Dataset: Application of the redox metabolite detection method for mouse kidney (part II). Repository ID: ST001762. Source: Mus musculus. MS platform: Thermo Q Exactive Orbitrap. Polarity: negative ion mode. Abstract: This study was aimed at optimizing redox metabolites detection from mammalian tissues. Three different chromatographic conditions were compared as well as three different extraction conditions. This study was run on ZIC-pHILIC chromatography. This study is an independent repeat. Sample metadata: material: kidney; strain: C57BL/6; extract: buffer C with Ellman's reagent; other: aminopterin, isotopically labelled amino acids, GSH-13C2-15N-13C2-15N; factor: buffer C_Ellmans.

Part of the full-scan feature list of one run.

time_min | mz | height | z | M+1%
10.51 | 377.017 | 2.0e5 | 1 | 17
10.51 | 365.037 | 2.0e5 | - | -
10.51 | 282.065 | 1.9e5 | - | -
10.51 | 427.054 | 1.7e5 | - | -
10.51 | 369.032 | 1.5e5 | - | -
10.51 | 400.990 | 1.2e5 | - | -
10.51 | 379.930 | 1.2e5 | - | -
10.51 | 297.956 | 9.8e4 | - | -
10.51 | 189.004 | 9.2e4 | - | -
10.51 | 283.070 | 7.2e4 | - | -
10.51 | 498.967 | 7.2e4 | - | -
10.51 | 217.989 | 7.2e4 | - | -
10.55 | 288.997 | 8.5e5 | - | -
10.55 | 177.004 | 7.7e5 | - | -
10.55 | 307.007 | 4.8e5 | 1 | 8
10.55 | 357.948 | 3.6e5 | - | -
10.55 | 330.953 | 1.8e5 | - | -
10.55 | 395.028 | 1.7e5 | - | -
10.55 | 276.084 | 1.3e5 | - | -
10.55 | 366.975 | 1.0e5 | - | -
10.55 | 316.937 | 1.0e5 | - | -
10.55 | 596.945 | 9.9e4 | - | -
10.55 | 201.004 | 9.9e4 | - | -
10.55 | 333.027 | 9.2e4 | - | -
10.55 | 393.049 | 9.0e4 | - | -
10.55 | 204.999 | 8.8e4 | - | -
10.55 | 230.997 | 7.4e4 | - | -
10.55 | 394.032 | 6.6e4 | - | -
10.57 | 226.039 | 9.4e4 | - | -
10.58 | 326.989 | 3.7e5 | - | -
10.58 | 271.105 | 2.9e5 | 1 | 3
10.58 | 366.068 | 2.1e5 | 1 | 26
10.58 | 219.978 | 1.9e5 | - | -
10.58 | 335.966 | 1.8e5 | - | -
10.58 | 291.012 | 1.7e5 | - | -
10.58 | 133.009 | 1.5e5 | - | -
10.58 | 464.045 | 1.4e5 | 1 | 6
10.58 | 133.019 | 1.4e5 | - | -
10.58 | 96.973 | 1.3e5 | - | -
10.58 | 369.082 | 1.1e5 | - | -
10.58 | 694.924 | 1.0e5 | - | -
10.58 | 274.981 | 9.5e4 | - | -
10.58 | 140.007 | 8.8e4 | - | -
10.58 | 265.148 | 8.7e4 | - | -
10.58 | 457.888 | 8.4e4 | - | -
10.58 | 352.891 | 7.9e4 | - | -
10.58 | 477.907 | 7.8e4 | - | -
10.58 | 314.880 | 7.8e4 | - | -
10.58 | 263.944 | 7.6e4 | - | -
10.58 | 118.999 | 7.6e4 | - | -
10.58 | 232.893 | 6.8e4 | - | -
10.60 | 322.045 | 5.6e5 | 1 | 11
10.60 | 455.925 | 3.0e5 | - | -
10.60 | 358.102 | 1.9e5 | - | -
10.60 | 294.083 | 1.5e5 | - | -
10.60 | 314.993 | 1.4e5 | - | -
10.60 | 555.866 | 7.5e4 | - | -
10.62 | 196.895 | 8.3e5 | - | -
10.62 | 334.880 | 6.6e5 | - | -
10.62 | 174.947 | 5.9e5 | - | -
10.62 | 357.000 | 4.3e5 | 1 | 7
10.62 | 98.974 | 2.7e5 | - | -
10.62 | 182.010 | 2.7e5 | - | -
10.62 | 298.024 | 2.7e5 | - | -
10.62 | 136.962 | 1.8e5 | - | -
10.62 | 196.951 | 1.6e5 | - | -
10.62 | 158.925 | 1.6e5 | - | -
10.62 | 178.884 | 1.4e5 | - | -
10.62 | 197.895 | 1.3e5 | - | -
10.62 | 420.022 | 1.3e5 | - | -
10.62 | 168.007 | 1.2e5 | - | -
10.62 | 96.960 | 1.2e5 | - | -
10.62 | 672.941 | 1.1e5 | - | -
10.62 | 228.028 | 1.1e5 | - | -
10.62 | 261.007 | 1.0e5 | - | -
10.62 | 180.952 | 1.0e5 | - | -
10.62 | 553.904 | 1.0e5 | - | -
10.62 | 433.943 | 1.0e5 | - | -
10.62 | 200.986 | 9.1e4 | - | -
10.62 | 436.828 | 9.0e4 | - | -
10.62 | 357.970 | 8.8e4 | - | -
10.62 | 136.950 | 8.7e4 | - | -
10.62 | 273.073 | 8.4e4 | - | -
10.62 | 110.991 | 7.9e4 | - | -
10.62 | 290.000 | 7.8e4 | - | -
10.62 | 251.052 | 7.7e4 | - | -
10.62 | 154.015 | 7.6e4 | - | -
10.62 | 166.023 | 7.4e4 | - | -
10.62 | 296.982 | 7.3e4 | - | -
10.62 | 531.919 | 7.0e4 | - | -
10.62 | 574.963 | 6.9e4 | - | -
10.62 | 272.947 | 6.6e4 | - | -
10.64 | 414.847 | 2.6e5 | - | -
10.64 | 390.901 | 1.6e5 | - | -
10.64 | 270.986 | 1.3e5 | - | -
10.64 | 330.880 | 7.2e4 | - | -
10.65 | 118.952 | 3.3e5 | - | -
10.65 | 512.823 | 2.6e5 | - | -
10.65 | 236.903 | 2.2e5 | - | -
10.65 | 280.013 | 2.2e5 | - | -
10.65 | 333.121 | 2.0e5 | - | -
10.65 | 168.991 | 1.7e5 | - | -
10.65 | 532.842 | 1.5e5 | - | -
10.65 | 345.058 | 1.4e5 | - | -
10.65 | 510.860 | 1.3e5 | - | -
10.65 | 454.839 | 1.2e5 | - | -
10.65 | 359.015 | 1.0e5 | - | -
10.65 | 575.885 | 9.6e4 | - | -
10.65 | 118.041 | 9.3e4 | - | -
10.65 | 651.881 | 9.3e4 | - | -
10.65 | 356.862 | 9.3e4 | - | -
10.65 | 273.002 | 9.0e4 | - | -
10.65 | 304.983 | 8.4e4 | - | -
10.65 | 232.902 | 7.4e4 | - | -
10.65 | 673.865 | 6.6e4 | - | -
10.65 | 236.988 | 6.5e4 | - | -
10.67 | 333.059 | 7.2e5 | 1 | 12
10.69 | 216.928 | 8.4e5 | - | -
10.69 | 312.978 | 3.1e5 | 1 | 15
10.69 | 336.062 | 2.8e5 | - | -
10.69 | 152.927 | 2.2e5 | - | -
10.69 | 304.992 | 2.0e5 | - | -
10.69 | 198.918 | 1.9e5 | - | -
10.69 | 434.865 | 1.7e5 | - | -
10.69 | 534.804 | 1.3e5 | - | -
10.69 | 311.981 | 1.1e5 | - | -
10.69 | 467.045 | 9.2e4 | - | -
10.69 | 410.955 | 8.8e4 | - | -
10.69 | 381.543 | 6.6e4 | - | -
10.69 | 103.040 | 6.6e4 | - | -
10.71 | 425.038 | 8.6e5 | 1 | 14
10.71 | 424.042 | 2.2e5 | - | -
10.71 | 348.026 | 1.1e5 | - | -
10.73 | 407.028 | 8.1e5 | 1 | 15
10.73 | 629.137 | 7.8e5 | 1 | 22
10.73 | 349.022 | 6.8e5 | 1 | 16
10.73 | 328.937 | 4.8e5 | 1 | 6
10.73 | 346.948 | 4.1e5 | 1 | 3
10.73 | 261.038 | 3.4e5 | - | -
10.73 | 578.960 | 2.7e5 | 1 | 29
10.73 | 406.032 | 2.5e5 | - | -
10.73 | 336.888 | 1.6e5 | - | -
10.73 | 221.060 | 1.6e5 | - | -
10.73 | 426.914 | 1.4e5 | - | -
10.73 | 394.016 | 9.2e4 | - | -
10.73 | 601.140 | 9.2e4 | - | -
10.73 | 364.065 | 7.3e4 | - | -
10.73 | 149.097 | 7.3e4 | - | -
10.76 | 217.119 | 2.2e5 | - | -
10.76 | 129.056 | 1.8e5 | - | -
10.76 | 274.141 | 1.6e5 | - | -
10.76 | 392.016 | 1.1e5 | - | -
10.76 | 169.087 | 9.7e4 | - | -
10.76 | 199.000 | 9.1e4 | - | -
10.76 | 250.153 | 9.0e4 | - | -
10.76 | 119.050 | 8.5e4 | - | -
10.76 | 74.994 | 7.6e4 | - | -
10.80 | 326.974 | 8.6e5 | - | -
10.80 | 288.120 | 8.3e5 | 1 | 16
10.80 | 277.033 | 7.4e5 | 1 | 9
10.80 | 503.162 | 2.1e5 | - | -
10.80 | 390.955 | 1.4e5 | - | -
10.80 | 125.024 | 1.4e5 | - | -
10.80 | 440.916 | 1.1e5 | - | -
10.80 | 288.976 | 1.1e5 | - | -
10.80 | 387.010 | 9.4e4 | - | -
10.80 | 285.019 | 8.3e4 | - | -
10.80 | 224.083 | 7.5e4 | - | -
10.80 | 438.983 | 6.7e4 | - | -
10.80 | 220.900 | 6.6e4 | - | -
10.82 | 422.984 | 8.0e4 | - | -
10.84 | 255.075 | 6.6e5 | 1 | 11
10.84 | 135.024 | 6.1e5 | - | -
10.84 | 135.022 | 2.9e5 | - | -
10.84 | 348.956 | 2.7e5 | - | -
10.84 | 535.036 | 1.9e5 | - | -
10.84 | 424.951 | 1.7e5 | - | -
10.84 | 89.006 | 1.7e5 | - | -
10.84 | 379.033 | 1.4e5 | - | -
10.84 | 361.009 | 1.4e5 | - | -
10.84 | 317.183 | 1.2e5 | - | -
10.84 | 422.999 | 1.1e5 | - | -
10.84 | 556.979 | 1.1e5 | - | -
10.84 | 544.910 | 1.1e5 | - | -
10.84 | 559.179 | 1.1e5 | - | -
10.84 | 134.988 | 9.4e4 | - | -
10.84 | 396.992 | 7.7e4 | - | -
10.84 | 464.992 | 7.1e4 | - | -
10.84 | 223.028 | 7.1e4 | - | -
10.84 | 245.125 | 6.9e4 | - | -
10.84 | 381.031 | 6.7e4 | - | -
10.84 | 424.937 | 6.7e4 | - | -
10.85 | 446.933 | 1.3e5 | - | -
10.87 | 152.986 | 6.6e5 | - | -
10.87 | 299.015 | 4.4e5 | - | -
10.87 | 201.038 | 3.7e5 | - | -
10.87 | 456.993 | 3.1e5 | - | -
10.87 | 151.040 | 2.7e5 | - | -
10.87 | 96.977 | 2.4e5 | - | -
10.87 | 303.131 | 1.9e5 | - | -
